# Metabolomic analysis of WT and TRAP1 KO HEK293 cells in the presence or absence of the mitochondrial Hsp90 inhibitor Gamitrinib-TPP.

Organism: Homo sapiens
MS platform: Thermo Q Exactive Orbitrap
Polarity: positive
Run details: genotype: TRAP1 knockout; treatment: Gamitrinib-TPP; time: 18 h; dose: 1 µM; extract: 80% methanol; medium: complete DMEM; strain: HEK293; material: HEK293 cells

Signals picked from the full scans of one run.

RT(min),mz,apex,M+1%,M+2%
0.05,83.060,1.3e6,-,-
0.32,81.045,1.5e6,-,-
0.34,83.060,1.6e6,-,-
0.41,83.060,1.6e6,-,-
0.50,116.118,1.3e6,6,-
1.01,88.112,3.9e5,-,-
1.03,81.045,1.5e6,-,-
1.07,83.060,1.6e6,-,-
1.14,83.060,1.7e6,-,-
1.19,81.045,1.4e6,-,-
1.36,83.060,1.7e6,-,-
1.54,83.060,1.7e6,-,-
1.59,81.045,1.5e6,-,-
1.88,102.103,3.1e5,4,4
1.97,81.045,1.5e6,-,-
2.01,542.353,4.0e5,29,7
2.01,498.327,3.8e5,27,4
2.01,528.338,3.1e5,29,-
2.03,83.060,3.1e6,-,-
2.03,384.295,1.2e6,19,3
2.03,484.311,5.9e5,27,6
2.03,440.285,5.5e5,22,4
2.05,354.285,2.2e7,19,2
2.05,437.193,6.9e5,27,5
2.05,382.243,4.3e5,20,-
2.05,426.269,4.2e5,21,-
2.05,758.569,3.6e5,45,-
2.05,786.600,2.5e5,59,23
2.07,415.211,3.5e6,27,5
2.07,432.238,3.3e6,25,4
2.07,74.096,5.3e5,6,-
2.07,760.584,4.9e5,45,12
2.07,732.553,4.0e5,41,12
2.07,453.167,3.3e5,31,-
2.33,81.045,1.5e6,-,-
2.35,890.450,1.8e6,58,18
2.35,171.149,6.4e5,10,-
2.37,83.060,2.4e6,-,-
2.37,130.159,6.0e5,-,-
2.77,181.028,2.9e5,-,-
